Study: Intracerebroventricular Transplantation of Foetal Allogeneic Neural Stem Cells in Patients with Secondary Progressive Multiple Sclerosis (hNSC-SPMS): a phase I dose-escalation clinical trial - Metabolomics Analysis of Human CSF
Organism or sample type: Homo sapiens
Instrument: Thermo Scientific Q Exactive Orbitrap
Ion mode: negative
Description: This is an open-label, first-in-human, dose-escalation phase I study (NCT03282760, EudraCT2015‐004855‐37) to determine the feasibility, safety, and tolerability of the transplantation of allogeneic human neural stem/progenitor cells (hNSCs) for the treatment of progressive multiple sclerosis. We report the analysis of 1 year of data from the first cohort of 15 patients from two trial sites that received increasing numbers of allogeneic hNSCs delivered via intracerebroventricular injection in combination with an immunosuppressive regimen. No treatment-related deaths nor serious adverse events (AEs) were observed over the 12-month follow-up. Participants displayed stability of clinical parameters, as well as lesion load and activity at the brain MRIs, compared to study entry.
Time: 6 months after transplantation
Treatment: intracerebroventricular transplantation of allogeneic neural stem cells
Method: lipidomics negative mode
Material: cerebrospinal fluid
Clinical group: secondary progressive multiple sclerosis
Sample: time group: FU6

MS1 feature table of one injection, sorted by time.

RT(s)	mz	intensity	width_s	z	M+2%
3	130.0862	7.7e3	5	-	-
3	595.1015	6.7e3	6	-	-
4	251.1151	9.4e3	7	-	-
5	134.0600	7.3e3	6	-	-
5	175.1332	7.2e3	6	-	-
5	203.0821	8.6e3	3	-	-
5	297.1822	6.7e3	3	-	-
5	260.1155	6.4e3	5	-	-
5	208.0974	7.9e3	5	-	-
5	271.1203	7.3e3	3	-	-
6	200.1733	6.9e3	3	-	-
6	215.1399	9.0e3	5	-	-
6	256.8659	7.9e3	5	-	-
6	298.1774	7.4e3	6	-	-
6	172.0508	8.5e3	6	-	-
6	324.1933	8.3e3	4	-	-
6	169.0862	6.2e3	2	-	-
7	197.1178	5.8e3	2	-	-
8	177.0855	8.1e3	5	-	-
8	162.0187	7.6e3	3	-	-
8	746.1374	7.5e3	2	-	-
8	194.9811	7.3e3	4	-	-
8	163.0504	9.7e3	4	-	-
8	285.1361	7.8e3	3	-	-
8	252.1719	7.8e3	5	-	-
8	229.1443	7.5e3	3	-	-
14	424.9861	9.9e4	6	-	-
14	505.9441	9.3e4	10	-	-
14	496.8705	8.6e4	9	-	-
17	300.8775	1.0e5	6	-	-
19	588.9424	9.9e4	5	-	-
21	473.0747	1.0e5	5	-	-
21	240.9651	1.0e5	6	-	-
21	462.8473	7.2e4	6	-	-
22	486.8913	1.0e5	6	-	-
22	714.8733	9.7e4	4	-	-
22	880.9611	9.5e4	4	-	-
22	796.8785	9.5e4	4	-	-
22	624.8823	8.8e4	6	-	-
22	836.9497	8.6e4	4	-	-
22	682.9237	8.5e4	5	-	-
22	430.9696	7.6e4	7	-	-
23	674.9427	9.8e4	5	-	-
23	820.9215	9.4e4	5	-	-
23	984.9290	9.2e4	5	-	-
23	524.9960	9.1e4	6	-	-
23	844.9655	8.2e4	4	-	-
23	360.9900	6.8e4	5	-	-
23	630.9593	6.1e4	4	-	-
24	426.9611	1.0e5	5	-	-
24	209.0039	9.9e4	8	-	-
24	224.0316	9.8e4	9	-	-
24	598.9553	9.7e4	4	-	-
24	442.9929	8.9e4	6	-	-
24	262.9294	8.3e4	6	-	-
24	224.9335	7.7e4	6	-	-
24	204.9701	7.6e4	4	-	-
24	754.9772	7.6e4	5	-	-
24	434.9485	6.5e4	3	-	-
24	344.9584	6.2e4	4	-	-
24	179.0818	5.3e4	54	-	-
25	207.1134	7.4e4	64	-	-
25	227.1010	7.2e4	9	-	-
25	352.9455	6.8e4	2	-	-
25	560.9777	6.7e4	4	-	-
25	478.9748	6.3e4	4	-	-
25	642.9812	6.3e4	5	-	-
25	255.1075	6.2e4	9	-	-
25	331.0002	6.1e4	5	-	-
25	222.1244	6.0e4	64	-	-
25	548.9572	5.3e4	3	-	-
25	194.0929	5.3e4	45	-	-
25	234.1247	5.0e4	76	-	-
25	166.0977	4.9e4	53	-	-
25	314.9689	4.9e4	4	-	-
25	151.0503	4.2e4	57	-	-
25	262.9553	3.8e4	3	-	-
25	701.0231	2.9e4	8	-	-
25	190.0979	8.1e4	64	-	-
25	396.9716	7.6e4	5	-	-
25	248.1405	5.5e4	107	-	-
25	618.9363	4.9e4	4	-	-
25	165.0660	4.6e4	63	-	-
25	552.9991	4.5e4	4	-	-
25	413.0039	4.1e4	4	-	-
25	263.0954	4.1e4	12	-	-
25	635.0022	3.8e4	4	-	-
25	470.9968	3.3e4	4	-	-
25	196.1085	3.2e4	46	-	-
26	188.0823	5.5e4	55	-	-
26	204.1138	5.0e4	70	-	-
26	232.1090	3.3e4	49	-	-
26	410.9459	2.6e4	6	-	-
26	236.1401	6.2e4	72	-	-
26	262.0977	4.4e4	11	-	-
26	301.0058	3.5e4	15	-	-
26	405.0243	3.4e4	5	-	-
26	148.0506	3.4e4	42	-	-
26	424.9873	2.6e4	7	-	-
27	545.0146	3.1e4	9	-	-
